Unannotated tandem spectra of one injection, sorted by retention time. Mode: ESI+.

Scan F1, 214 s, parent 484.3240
LARGE, above 10% of base peak:
100.114 114.092 130.097 184.073 209.106 210.151 223.142 226.202 227.174 227.182 228.167 228.188 241.153 244.199 337.217 340.260 341.258 341.270 354.241 357.280 357.295 467.327
SMALL, below 10%:
228.153 244.216 323.241 338.228 369.143 468.315

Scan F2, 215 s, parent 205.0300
LARGE, above 10% of base peak:
105.035 116.050 131.061 132.045
SMALL, below 10%:
79.052 100.994 104.049 120.080 133.048 159.059 159.103 160.113 187.052

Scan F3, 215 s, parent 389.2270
LARGE, above 10% of base peak:
89.059 89.065 90.063 107.086 113.027 118.052 133.083 133.091 134.085 142.088 157.090 179.082 192.082 211.159 214.099 217.103 230.145 239.088 239.099 249.161 270.174 288.196 355.144 371.233 372.125 372.192 373.151 389.228

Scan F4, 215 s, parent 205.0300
LARGE, above 10% of base peak:
105.033 131.059 131.066 132.045
SMALL, below 10%:
79.054 104.051 105.041 116.051 120.081 133.048 159.055 159.103 187.048 188.148

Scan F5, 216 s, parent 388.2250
LARGE, above 10% of base peak:
89.061 133.086 177.113
SMALL, below 10%:
134.090

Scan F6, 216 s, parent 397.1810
LARGE, above 10% of base peak:
118.065 134.061 152.069 234.148 297.144 397.182
SMALL, below 10%:
107.049 109.072 116.049 120.083 145.112 151.084 152.081 153.094 156.143 174.161 193.138 194.083 195.127 199.149 203.111 205.116 216.143 221.121 235.154 256.100 265.176 355.207

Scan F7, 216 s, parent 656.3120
LARGE, above 10% of base peak:
115.094 130.084 136.080 138.088 146.059 166.090 209.095 279.110 284.065 372.097 372.245 457.248 458.250 495.116 522.228 574.695 594.279 638.307 638.328 638.361 639.293 639.326
SMALL, below 10%:
147.119 245.201 495.232 525.780 636.301 647.724

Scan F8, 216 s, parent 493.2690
LARGE, above 10% of base peak:
86.094 86.102 98.060 102.056 137.071 148.066 156.075 162.020 169.129 174.148 177.085 206.152 208.158 245.130 246.188 271.140 318.164 348.153 349.147 351.204 365.171 376.231 379.267 401.185 414.165 419.176 475.221 476.295

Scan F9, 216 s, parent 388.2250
LARGE, above 10% of base peak:
89.060 133.086 177.115

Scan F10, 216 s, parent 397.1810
LARGE, above 10% of base peak:
70.068 112.080 120.081 123.081 134.059 140.068 152.064 152.071 153.078 174.099 179.091 212.137 215.057 222.158 223.108 227.108 233.136 234.148 234.163 235.148 252.144 265.107 280.159 326.188 359.215 380.175 385.070 397.185

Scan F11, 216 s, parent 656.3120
LARGE, above 10% of base peak:
457.239 638.320 639.322
SMALL, below 10%:
86.101 142.066 148.123 173.086 197.133 220.090 285.185 329.148 339.116 439.984 454.138 457.256 457.270 458.243 492.752 540.687 595.467 597.198 611.226 639.254 639.284 640.239 647.368 647.786 656.318

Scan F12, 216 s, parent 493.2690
LARGE, above 10% of base peak:
120.081 148.065 160.075 162.019 162.032 165.065 169.120 174.148 208.156 229.109 230.119 234.173 244.137 245.119 247.150 300.201 312.101 325.197 339.058 348.162 362.243 379.272 386.145 409.145 419.188 422.271 451.118 475.193

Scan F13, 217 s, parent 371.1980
LARGE, above 10% of base peak:
89.060 114.092 128.072 133.087 210.149 228.159
SMALL, below 10%:
100.077 100.111 111.044 140.073 182.152 182.162 209.171 226.144 227.176 245.184 337.212

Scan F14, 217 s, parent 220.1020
LARGE, above 10% of base peak:
121.087 122.063 136.075 137.083 148.075 174.092 176.072 177.078 177.091 188.104 192.103 193.103 202.122
SMALL, below 10%:
107.072 134.095 145.087 158.096 159.112 160.113 173.080 174.126 175.095 175.105 176.107 178.083 187.103 188.113 202.135

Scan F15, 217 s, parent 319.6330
LARGE, above 10% of base peak:
84.079 91.057 110.097 114.092 118.067 119.049 121.035 124.079 130.068 136.074 136.079 138.094 139.093 146.060 164.928 165.054 178.090 186.115 193.018 214.129 220.042 220.096 232.168 237.940 238.113 256.169 260.164 266.096

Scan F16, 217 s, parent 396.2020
LARGE, above 10% of base peak:
84.078 91.062 95.087 112.083 126.094 132.088 134.058 139.101 143.117 144.108 147.082 166.097 175.118 186.090 202.136 207.120 210.067 213.129 235.093 250.133 267.186 268.194 283.136 337.210 355.132 378.150 378.200 379.162

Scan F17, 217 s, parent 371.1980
LARGE, above 10% of base peak:
89.060 114.092 182.152 210.150 226.145 228.159
SMALL, below 10%:
100.075 100.111 111.045 112.077 128.072 130.087 133.086 133.094 140.074 182.160 209.167 227.175

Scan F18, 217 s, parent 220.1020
LARGE, above 10% of base peak:
136.075 137.083 145.089 148.077 159.109 173.083 174.090 175.094 176.072 177.078 187.101 188.104 188.114 192.102 202.121 202.131
SMALL, below 10%:
108.087 134.099 146.099 162.087 174.130 175.102 178.082 190.092 191.090 193.102 193.115 203.130

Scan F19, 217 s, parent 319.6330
LARGE, above 10% of base peak:
89.079 110.096 120.085 123.046 138.087 138.095 138.103 145.070 146.062 163.115 173.103 186.127 213.116 237.934 238.111 275.229 302.205
SMALL, below 10%:
112.077 131.049 132.057 155.073 180.075 185.077 218.107 232.174 252.151 259.161 260.162

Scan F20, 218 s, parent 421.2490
LARGE, above 10% of base peak:
272.125 363.161 364.166
SMALL, below 10%:
81.062 121.108 123.077 129.103 135.084 140.106 146.062 153.095 186.086 187.120 210.114 211.096 220.109 223.162 255.067 273.100 319.153 322.129 324.164 344.138 357.125 359.196 362.172 375.242 403.216

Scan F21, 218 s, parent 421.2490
LARGE, above 10% of base peak:
125.113 184.143 199.141 271.123 273.184 305.161 363.159 363.176 364.169 394.241
SMALL, below 10%:
110.058 116.112 120.076 143.109 147.059 161.932 184.121 187.092 207.107 234.111 263.177 272.161 274.141 288.126 295.119 356.162 375.247 404.151

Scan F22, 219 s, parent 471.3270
LARGE, above 10% of base peak:
100.115 114.092 213.197 228.161 245.186 322.244 340.266 358.272 359.278 435.333 453.345 454.334
SMALL, below 10%:
104.113 184.072 196.174 210.148 223.149 227.176 230.223 322.260 326.284 340.253 341.262 343.310 436.341 454.315 454.355 455.329

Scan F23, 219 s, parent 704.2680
LARGE, above 10% of base peak:
156.079 644.247 645.251
SMALL, below 10%:
376.164 626.235 704.265

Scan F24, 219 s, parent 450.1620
LARGE, above 10% of base peak:
104.104 391.113 391.136 392.261 406.228
SMALL, below 10%:
97.040 120.081 120.088 143.113 145.064 146.981 149.079 174.154 190.125 212.104 247.082 267.119 287.064 288.057 316.195 344.169 391.194 392.123 393.209 394.225 432.023 432.157 442.734

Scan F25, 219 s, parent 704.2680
LARGE, above 10% of base peak:
644.246 645.248
SMALL, below 10%:
156.079

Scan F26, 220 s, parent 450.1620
LARGE, above 10% of base peak:
104.110 120.083 123.045 130.049 133.072 145.072 146.980 148.073 189.994 208.154 221.117 235.090 260.203 267.114 267.123 274.147 291.176 306.139 369.053 380.159 391.115 391.176 392.120 392.182 404.105 414.255 432.273 433.165

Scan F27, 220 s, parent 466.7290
LARGE, above 10% of base peak:
86.099 114.056 114.081 114.091 120.087 143.116 171.109 175.093 177.037 216.099 243.049 255.114 267.040 287.102 293.160 301.129 309.116 348.181 379.221 395.211 396.217 404.261 405.269 406.210 407.247 422.289 426.084 450.302

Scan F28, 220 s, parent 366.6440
LARGE, above 10% of base peak:
83.084 112.094 112.998 130.098 131.079 135.072 136.077 146.057 149.023 158.048 158.100 159.102 166.088 175.119 175.129 201.102 211.094 239.175 249.096 255.096 255.107 257.126 266.190 279.110 282.176 307.166 350.160 351.246

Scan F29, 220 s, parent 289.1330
LARGE, above 10% of base peak:
96.063 99.055 107.089 108.089 112.111 116.063 117.064 119.053 120.082 124.115 135.060 135.121 148.019 161.084 169.085 182.109 188.068 196.112 208.098 217.136 218.115 218.125 243.124 244.161 245.162 272.156 272.170 273.167

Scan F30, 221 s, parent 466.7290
LARGE, above 10% of base peak:
72.085 113.114 123.082 127.080 142.086 143.115 166.097 177.035 177.089 192.171 212.169 225.085 240.093 259.119 267.199 274.124 293.156 301.135 302.114 303.124 306.108 318.129 319.193 321.187 362.254 382.160 394.228 407.209

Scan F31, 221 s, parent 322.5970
LARGE, above 10% of base peak:
96.043 96.049 110.072 136.077 156.077
SMALL, below 10%:
68.049 95.063 118.062 119.045 119.090 124.036 136.088 146.058 167.112 175.087 182.118 184.078 195.074 212.076 224.111 229.081 229.092

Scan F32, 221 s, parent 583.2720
LARGE, above 10% of base peak:
175.122 184.073 212.125 230.240 335.120 383.173 395.225 423.176 453.345 473.151 539.202 540.240

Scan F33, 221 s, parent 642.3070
LARGE, above 10% of base peak:
70.072 90.060 110.070 146.060 149.031 156.073 156.080 158.091 158.100 226.123 338.061 343.178 358.135 376.156 404.201 444.215 444.236 461.253 462.267 467.262 479.080 516.179 529.245 553.231 572.204 587.797 625.340 626.243

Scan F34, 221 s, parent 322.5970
LARGE, above 10% of base peak:
68.051 96.046 110.071 136.082 156.075
SMALL, below 10%:
83.062 91.057 93.047 97.055 98.060 118.065 119.070 120.079 124.081 136.074 137.086 142.093 146.061 156.084 157.082 166.094 175.094 182.118 182.130 184.080 188.110 224.126 231.123

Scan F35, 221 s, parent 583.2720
LARGE, above 10% of base peak:
114.093 125.068 135.087 343.310 350.072 351.202 353.058 378.154 383.185 391.712 412.660 464.163 468.219 484.347 489.784 523.150 535.297 562.783

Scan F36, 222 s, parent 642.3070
LARGE, above 10% of base peak:
110.076 118.065 156.078 213.050 231.091 325.187 328.127 358.202 359.174 396.207 468.188 598.334 600.151 642.315
SMALL, below 10%:
221.129 272.175 319.150 376.156 391.181 395.231 443.179 448.732 456.273 462.268 482.167 525.761 561.725 605.670

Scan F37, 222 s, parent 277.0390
LARGE, above 10% of base peak:
108.073 109.078 120.082 131.055 132.081 134.096 142.126 145.109 149.082 150.065 151.066 160.112 162.096 170.077 177.116 178.093 188.100 190.091 191.031 192.077 196.962 202.117 218.114 218.155 232.171 242.209 260.161 260.172

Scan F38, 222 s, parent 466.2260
LARGE, above 10% of base peak:
143.114 147.082 148.072 159.077 160.061 172.135 177.037 185.108 210.150 217.095 250.187 272.140 273.129 275.069 301.123 312.177 321.206 335.164 337.204 352.211 354.166 366.205 366.253 368.158 376.187 448.171 449.199 449.238

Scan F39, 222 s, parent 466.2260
LARGE, above 10% of base peak:
86.099 92.017 115.053 130.046 170.127 177.033 177.046 200.079 201.133 210.151 217.085 217.094 231.038 235.112 246.100 250.079 256.101 273.122 301.121 302.125 319.124 322.129 336.228 352.221 355.861 377.196 391.154 405.116

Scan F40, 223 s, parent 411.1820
LARGE, above 10% of base peak:
110.030 123.085 147.086 149.063 180.200 181.071 185.144 195.115 206.058 222.125 234.109 239.119 260.000 267.170 267.182 271.116 283.157 295.166 320.145 324.190 394.106 394.195 394.216
SMALL, below 10%:
84.081 168.051 260.950 281.135 322.110

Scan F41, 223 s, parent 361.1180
LARGE, above 10% of base peak:
98.095 107.089 112.078 114.061 114.088 131.052 132.087 138.095 138.104 144.077 147.110 155.075 156.140 173.081 175.078 196.135 214.130 230.147 231.089 240.119 242.115 249.081 269.157 273.130 280.122 304.148 317.116 350.173

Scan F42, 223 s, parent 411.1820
LARGE, above 10% of base peak:
84.084 101.065 135.084 149.022 159.079 159.084 179.116 191.064 209.084 211.113 217.785 218.080 237.118 239.156 250.099 267.164 267.177 282.219 283.168 291.130 311.137 314.109 347.122 376.205 393.174 393.190 393.210 411.183

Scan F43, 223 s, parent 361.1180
LARGE, above 10% of base peak:
95.030 100.111 120.084 127.072 148.091 149.058 156.144 159.052 173.081 174.148 190.123 204.125 215.147 229.194 231.083 259.167 273.117 302.180 302.189 303.143 303.156 304.145 316.175 317.098 317.125 343.147 344.175 344.194

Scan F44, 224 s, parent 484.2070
LARGE, above 10% of base peak:
104.107 184.073 196.171 210.151 323.232 340.260 341.244 357.279 357.293 466.224 467.323
SMALL, below 10%:
120.079 140.068 226.192 227.179 228.158 228.170 243.179 322.246 324.238 324.256 339.272 340.234 341.262 422.340 449.309 467.341 468.332

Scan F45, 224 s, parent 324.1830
LARGE, above 10% of base peak:
136.111 182.119 242.146
SMALL, below 10%:
84.048 97.104 105.075 111.045 112.112 114.070 127.078 134.066 134.098 144.086 147.082 177.075 178.121 188.110 190.129 192.152 193.090 200.087 204.137 206.118 221.172 224.123 242.134 264.101 271.181

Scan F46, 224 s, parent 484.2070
LARGE, above 10% of base peak:
104.106 184.074 196.169 196.177 210.151 228.163 323.235 340.261 341.241 341.253 341.269 357.286 467.324
SMALL, below 10%:
114.095 128.074 196.162 213.200 227.177 244.199 322.248 357.299 449.315 450.290 450.305 466.220 468.324

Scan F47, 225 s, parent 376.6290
LARGE, above 10% of base peak:
105.031 105.038 106.037 114.058 118.062 129.105 131.084 136.076 144.089 146.055 146.066 157.083 158.099 159.102 160.084 161.085 170.109 175.118 201.098 227.088 242.145 252.072 303.152 307.152 320.168 330.157 330.218 340.147

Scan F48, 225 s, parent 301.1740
LARGE, above 10% of base peak:
70.070 86.096 116.074 125.114 156.115 158.096 173.130 175.116 175.125 223.138 223.148
SMALL, below 10%:
70.066 95.051 95.087 102.054 112.092 114.093 123.045 128.118 130.095 157.122 174.130 199.184 199.193 200.112 201.121 214.149 241.155

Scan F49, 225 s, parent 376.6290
LARGE, above 10% of base peak:
98.058 105.031 107.052 114.064 117.113 123.084 125.076 131.050 136.082 146.070 156.075 160.080 175.116 178.096 182.086 198.191 201.099 222.112 232.094 254.119 256.117 269.123 288.091 294.175 303.144 305.165 318.188 331.038

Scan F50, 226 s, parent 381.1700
LARGE, above 10% of base peak:
149.022 207.070 267.168 268.171
SMALL, below 10%:
149.030 253.148 280.116

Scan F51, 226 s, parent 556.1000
LARGE, above 10% of base peak:
110.082 277.133 292.147 307.070 327.152 344.270 412.285 413.290 419.170 426.257 451.193 512.127 512.143 521.148 523.780 538.272 539.369
SMALL, below 10%:
148.073 173.087 185.175 285.104 317.070 368.209 469.161 477.870 503.191 513.124 538.227

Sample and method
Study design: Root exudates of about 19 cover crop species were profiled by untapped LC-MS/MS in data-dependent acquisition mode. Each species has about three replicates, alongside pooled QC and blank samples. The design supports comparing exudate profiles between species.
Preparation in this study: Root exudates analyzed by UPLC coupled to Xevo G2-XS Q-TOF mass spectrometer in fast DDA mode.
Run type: pooled QC
Project: CoverCrop RootExudates LCMS/MS DDA
Keywords: cover crops
